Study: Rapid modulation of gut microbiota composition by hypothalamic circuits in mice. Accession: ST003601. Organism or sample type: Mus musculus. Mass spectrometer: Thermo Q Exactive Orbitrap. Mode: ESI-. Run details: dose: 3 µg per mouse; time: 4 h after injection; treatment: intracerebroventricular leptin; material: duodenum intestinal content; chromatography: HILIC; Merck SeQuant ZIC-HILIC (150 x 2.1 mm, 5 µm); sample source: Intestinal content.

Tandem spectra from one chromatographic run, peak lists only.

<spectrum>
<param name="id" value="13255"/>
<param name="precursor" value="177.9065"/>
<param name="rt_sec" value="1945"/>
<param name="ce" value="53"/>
<mzs>61.9885 91.9930 112.0937 143.8441 66.0067 73.0703</mzs>
<intensities>100 36 20 19 18 17</intensities>
</spectrum>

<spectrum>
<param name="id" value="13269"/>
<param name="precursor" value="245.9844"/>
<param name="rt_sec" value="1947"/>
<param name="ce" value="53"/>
<mzs>61.9884</mzs>
<intensities>100</intensities>
</spectrum>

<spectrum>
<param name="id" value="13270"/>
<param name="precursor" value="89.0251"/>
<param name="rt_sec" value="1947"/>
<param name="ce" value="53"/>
<mzs>89.0252 68.3506 64.3748 75.7139 60.9930 55.2327</mzs>
<intensities>100 8 8 7 7 7</intensities>
</spectrum>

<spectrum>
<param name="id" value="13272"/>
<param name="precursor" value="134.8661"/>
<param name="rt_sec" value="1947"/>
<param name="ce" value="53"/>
<mzs>134.8671 92.0264 65.0146 91.9908 99.9266 66.0096</mzs>
<intensities>100 47 19 14 13 9</intensities>
</spectrum>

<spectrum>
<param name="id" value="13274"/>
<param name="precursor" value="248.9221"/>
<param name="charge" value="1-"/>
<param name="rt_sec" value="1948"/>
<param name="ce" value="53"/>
<mzs>99.9270 91.9916 61.9885 90.8668 75.0605 76.0474</mzs>
<intensities>100 99 62 33 32 28</intensities>
</spectrum>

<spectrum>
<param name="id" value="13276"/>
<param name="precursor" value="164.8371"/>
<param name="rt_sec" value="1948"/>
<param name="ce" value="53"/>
<mzs>61.9885 164.8385 147.1111 104.1205</mzs>
<intensities>100 70 68 62</intensities>
</spectrum>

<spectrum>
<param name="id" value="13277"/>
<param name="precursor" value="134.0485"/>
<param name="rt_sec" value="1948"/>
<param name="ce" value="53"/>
<mzs>134.0489 107.0376 91.9897 74.4918 91.8120 78.7913</mzs>
<intensities>100 75 56 37 35 33</intensities>
</spectrum>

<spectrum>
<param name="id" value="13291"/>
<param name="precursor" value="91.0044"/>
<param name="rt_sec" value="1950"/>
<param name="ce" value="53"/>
<mzs>69.4394 70.5621 71.7592</mzs>
<intensities>100 98 92</intensities>
</spectrum>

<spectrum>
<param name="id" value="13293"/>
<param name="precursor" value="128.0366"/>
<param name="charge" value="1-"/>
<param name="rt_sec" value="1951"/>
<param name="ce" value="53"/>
<mzs>128.0369 69.6067 70.2103 61.3871 62.3595 59.7030</mzs>
<intensities>100 15 13 13 12 11</intensities>
</spectrum>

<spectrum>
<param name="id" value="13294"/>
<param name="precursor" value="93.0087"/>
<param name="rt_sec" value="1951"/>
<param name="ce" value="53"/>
<mzs>65.0146 93.0103 64.0067 65.9985</mzs>
<intensities>100 98 31 28</intensities>
</spectrum>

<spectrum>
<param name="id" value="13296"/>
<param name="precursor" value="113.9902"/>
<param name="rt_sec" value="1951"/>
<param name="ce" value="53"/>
<mzs>91.9912 69.9992 68.9958 100.1764 68.1071 56.5183</mzs>
<intensities>100 69 56 40 39 35</intensities>
</spectrum>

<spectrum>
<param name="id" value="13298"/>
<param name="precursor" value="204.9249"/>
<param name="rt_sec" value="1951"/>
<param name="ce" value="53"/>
<mzs>61.9884 91.9906 170.9091 163.9043 58.9909</mzs>
<intensities>100 15 12 10 9</intensities>
</spectrum>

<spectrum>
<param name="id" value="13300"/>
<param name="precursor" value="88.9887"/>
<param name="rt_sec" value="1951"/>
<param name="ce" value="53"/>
<mzs>69.2820 65.3615 60.9934 67.0465 59.2665</mzs>
<intensities>100 98 97 91 80</intensities>
</spectrum>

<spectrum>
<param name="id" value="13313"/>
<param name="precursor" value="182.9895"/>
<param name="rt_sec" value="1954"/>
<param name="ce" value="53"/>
<mzs>68.9959 112.9870</mzs>
<intensities>100 25</intensities>
</spectrum>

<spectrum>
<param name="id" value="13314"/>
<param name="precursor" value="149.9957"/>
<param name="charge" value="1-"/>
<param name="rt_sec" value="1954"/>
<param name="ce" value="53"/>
<mzs>149.9957 106.0062 102.9147 62.8894</mzs>
<intensities>100 79 22 16</intensities>
</spectrum>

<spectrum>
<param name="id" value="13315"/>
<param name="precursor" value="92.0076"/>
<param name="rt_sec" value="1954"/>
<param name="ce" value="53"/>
<mzs>74.5777 59.5623 60.8424 54.2886 58.2855</mzs>
<intensities>100 86 81 74 72</intensities>
</spectrum>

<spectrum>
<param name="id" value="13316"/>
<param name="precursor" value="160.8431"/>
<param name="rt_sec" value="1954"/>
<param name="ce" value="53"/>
<mzs>160.8436 141.1174 124.4786 78.4192 70.5095 50.4345</mzs>
<intensities>100 25 21 20 20 18</intensities>
</spectrum>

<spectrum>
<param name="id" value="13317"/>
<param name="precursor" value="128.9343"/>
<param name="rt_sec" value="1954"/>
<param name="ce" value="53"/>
<mzs>84.9437 85.0128 80.0883 74.9049 50.0305</mzs>
<intensities>100 14 14 11 10</intensities>
</spectrum>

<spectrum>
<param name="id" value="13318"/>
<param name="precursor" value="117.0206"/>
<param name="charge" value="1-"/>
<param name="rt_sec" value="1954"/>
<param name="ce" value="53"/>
<mzs>73.0296 99.9269 117.0215 91.9924 90.0102</mzs>
<intensities>100 60 31 21 19</intensities>
</spectrum>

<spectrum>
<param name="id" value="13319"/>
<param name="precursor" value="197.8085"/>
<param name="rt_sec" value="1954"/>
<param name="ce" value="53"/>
<mzs>61.9885 162.8406 91.9918 84.0849 93.9782 150.9072 112.1354</mzs>
<intensities>100 76 43 33 31 31 30</intensities>
</spectrum>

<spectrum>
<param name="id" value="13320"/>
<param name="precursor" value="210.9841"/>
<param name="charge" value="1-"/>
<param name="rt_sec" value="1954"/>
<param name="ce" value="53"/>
<mzs>68.9958 114.9149 144.0802 70.9904</mzs>
<intensities>100 65 56 51</intensities>
</spectrum>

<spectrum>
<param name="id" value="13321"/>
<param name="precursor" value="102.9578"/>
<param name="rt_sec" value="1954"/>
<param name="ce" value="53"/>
<mzs>61.9883 96.9205 75.0984 59.0137 56.0105</mzs>
<intensities>100 48 42 38 36</intensities>
</spectrum>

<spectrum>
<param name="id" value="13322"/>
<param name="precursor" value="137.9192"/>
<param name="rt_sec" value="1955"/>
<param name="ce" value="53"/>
<mzs>61.9883 90.1453 64.5517 91.1657 51.0180 55.8916 54.2368 54.1614 53.6463</mzs>
<intensities>100 20 19 16 14 13 13 13 12</intensities>
</spectrum>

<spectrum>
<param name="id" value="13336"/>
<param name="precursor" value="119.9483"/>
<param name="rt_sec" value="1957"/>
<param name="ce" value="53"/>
<mzs>61.9883</mzs>
<intensities>100</intensities>
</spectrum>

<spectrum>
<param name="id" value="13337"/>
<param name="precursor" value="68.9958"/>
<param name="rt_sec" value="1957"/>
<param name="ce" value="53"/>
<mzs>69.0096</mzs>
<intensities>100</intensities>
</spectrum>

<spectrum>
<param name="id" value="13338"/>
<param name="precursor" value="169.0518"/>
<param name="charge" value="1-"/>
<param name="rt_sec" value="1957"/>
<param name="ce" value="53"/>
<mzs>83.0145 120.1449 85.0306 118.8352 159.0799 109.0056 67.0044</mzs>
<intensities>100 87 85 80 79 65 59</intensities>
</spectrum>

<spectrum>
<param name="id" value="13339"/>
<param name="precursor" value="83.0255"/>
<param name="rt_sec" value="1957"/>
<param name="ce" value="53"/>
<mzs>83.0257 72.7597 54.8830 60.4841 53.9828</mzs>
<intensities>100 11 10 10 9</intensities>
</spectrum>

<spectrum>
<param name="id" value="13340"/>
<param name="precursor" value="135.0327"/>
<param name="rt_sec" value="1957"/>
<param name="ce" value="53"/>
<mzs>92.0263 135.0325 65.0147 99.9268 87.8874 66.0099 92.8802 63.0695</mzs>
<intensities>100 89 57 26 15 13 12 12</intensities>
</spectrum>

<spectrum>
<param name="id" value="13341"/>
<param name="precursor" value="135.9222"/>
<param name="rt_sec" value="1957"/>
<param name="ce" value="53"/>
<mzs>61.9884 91.9920 108.9947 97.8575</mzs>
<intensities>100 10 6 6</intensities>
</spectrum>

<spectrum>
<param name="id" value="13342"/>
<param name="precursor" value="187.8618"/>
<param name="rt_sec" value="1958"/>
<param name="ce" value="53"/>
<mzs>61.9884 141.8696 91.9900 159.8809 61.9910 55.9122</mzs>
<intensities>100 53 17 17 15 11</intensities>
</spectrum>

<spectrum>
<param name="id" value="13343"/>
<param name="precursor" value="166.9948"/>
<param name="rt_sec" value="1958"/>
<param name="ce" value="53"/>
<mzs>68.9957 91.9930 61.9162 89.9949</mzs>
<intensities>100 20 17 16</intensities>
</spectrum>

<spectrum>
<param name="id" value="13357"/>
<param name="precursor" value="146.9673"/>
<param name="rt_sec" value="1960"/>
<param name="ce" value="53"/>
<mzs>61.9884</mzs>
<intensities>100</intensities>
</spectrum>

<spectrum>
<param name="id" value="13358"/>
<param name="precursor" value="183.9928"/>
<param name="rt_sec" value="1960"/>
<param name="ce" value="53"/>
<mzs>68.9958 69.9992 113.9901 112.9870</mzs>
<intensities>100 45 19 7</intensities>
</spectrum>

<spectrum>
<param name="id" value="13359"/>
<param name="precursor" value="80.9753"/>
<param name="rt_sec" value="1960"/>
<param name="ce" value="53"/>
<mzs>71.2217 52.1984 50.7728 56.8612</mzs>
<intensities>100 86 84 83</intensities>
</spectrum>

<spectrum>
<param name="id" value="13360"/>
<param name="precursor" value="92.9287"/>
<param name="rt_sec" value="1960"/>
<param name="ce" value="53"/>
<mzs>65.0145 92.9290 65.9986 64.0069 84.0606 79.0754 79.0903 71.0375</mzs>
<intensities>100 96 57 46 31 26 24 23</intensities>
</spectrum>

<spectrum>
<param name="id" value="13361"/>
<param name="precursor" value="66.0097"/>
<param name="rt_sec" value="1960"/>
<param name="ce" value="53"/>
<mzs>66.0098 63.0063 55.1360 51.6640</mzs>
<intensities>100 1 1 1</intensities>
</spectrum>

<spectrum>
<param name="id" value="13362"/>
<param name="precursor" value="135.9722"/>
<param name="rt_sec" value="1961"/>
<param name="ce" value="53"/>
<mzs>61.9883 135.9727 103.0787 108.0731 123.0602 70.0203</mzs>
<intensities>100 14 6 6 6 5</intensities>
</spectrum>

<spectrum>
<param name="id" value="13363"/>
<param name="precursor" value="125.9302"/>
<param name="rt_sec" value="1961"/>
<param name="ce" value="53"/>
<mzs>125.9304 100.1066 50.0745 60.9203</mzs>
<intensities>100 28 28 25</intensities>
</spectrum>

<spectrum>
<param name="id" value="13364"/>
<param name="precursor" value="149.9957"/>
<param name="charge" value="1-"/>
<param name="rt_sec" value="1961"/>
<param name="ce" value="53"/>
<mzs>91.9928 80.2612 95.0390 123.6959 61.5884 116.7184 81.8520 52.1639 54.5307</mzs>
<intensities>100 66 64 64 63 62 58 53 53</intensities>
</spectrum>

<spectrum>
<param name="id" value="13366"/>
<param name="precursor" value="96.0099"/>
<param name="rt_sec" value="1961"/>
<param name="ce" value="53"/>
<mzs>68.0142 50.0034 96.0106 87.1180</mzs>
<intensities>100 52 32 15</intensities>
</spectrum>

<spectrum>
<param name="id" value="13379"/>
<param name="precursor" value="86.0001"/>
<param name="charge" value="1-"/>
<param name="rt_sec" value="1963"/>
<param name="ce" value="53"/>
<mzs>86.0003 55.3592 56.0329 81.0435 83.5399</mzs>
<intensities>100 5 5 5 5</intensities>
</spectrum>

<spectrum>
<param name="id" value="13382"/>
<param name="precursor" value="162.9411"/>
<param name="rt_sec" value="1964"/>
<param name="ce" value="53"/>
<mzs>61.9883</mzs>
<intensities>100</intensities>
</spectrum>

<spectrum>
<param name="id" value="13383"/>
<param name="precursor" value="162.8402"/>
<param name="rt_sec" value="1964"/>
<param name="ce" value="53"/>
<mzs>61.9884 162.8406</mzs>
<intensities>100 10</intensities>
</spectrum>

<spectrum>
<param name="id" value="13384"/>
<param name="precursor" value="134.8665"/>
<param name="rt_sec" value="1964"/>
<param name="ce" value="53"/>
<mzs>134.8669 92.0264 65.0147 91.9908 99.9270</mzs>
<intensities>100 39 20 16 16</intensities>
</spectrum>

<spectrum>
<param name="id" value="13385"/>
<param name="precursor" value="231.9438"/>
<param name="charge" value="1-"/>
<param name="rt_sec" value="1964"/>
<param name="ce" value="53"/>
<mzs>61.9883 99.9269 91.9917 211.1694 228.0972 144.9234 51.9860 54.0022 75.9978</mzs>
<intensities>100 12 12 7 7 6 6 6 5</intensities>
</spectrum>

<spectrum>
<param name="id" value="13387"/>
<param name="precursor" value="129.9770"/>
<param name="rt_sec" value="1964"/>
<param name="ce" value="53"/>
<mzs>61.9884 109.7194 57.7488 72.6831 52.8281 62.0950 80.3024 51.5779 56.6956 52.6977</mzs>
<intensities>100 18 16 15 15 15 15 14 14 14</intensities>
</spectrum>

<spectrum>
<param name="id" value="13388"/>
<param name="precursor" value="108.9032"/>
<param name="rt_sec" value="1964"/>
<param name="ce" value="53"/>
<mzs>87.0790 106.8017 68.3553 61.9623 84.3581 50.3526 68.4441 55.9245</mzs>
<intensities>100 97 92 89 89 87 86 80</intensities>
</spectrum>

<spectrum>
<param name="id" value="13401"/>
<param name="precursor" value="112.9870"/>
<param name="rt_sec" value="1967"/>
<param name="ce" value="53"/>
<mzs>68.9959</mzs>
<intensities>100</intensities>
</spectrum>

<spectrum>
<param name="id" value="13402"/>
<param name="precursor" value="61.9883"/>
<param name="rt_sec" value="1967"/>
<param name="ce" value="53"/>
<mzs>61.9884</mzs>
<intensities>100</intensities>
</spectrum>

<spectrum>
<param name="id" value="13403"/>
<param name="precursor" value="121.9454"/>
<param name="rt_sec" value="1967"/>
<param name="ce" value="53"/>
<mzs>61.9883</mzs>
<intensities>100</intensities>
</spectrum>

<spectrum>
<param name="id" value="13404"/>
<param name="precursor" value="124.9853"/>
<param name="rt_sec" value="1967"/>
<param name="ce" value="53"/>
<mzs>61.9883 96.9611 91.9904</mzs>
<intensities>100 18 4</intensities>
</spectrum>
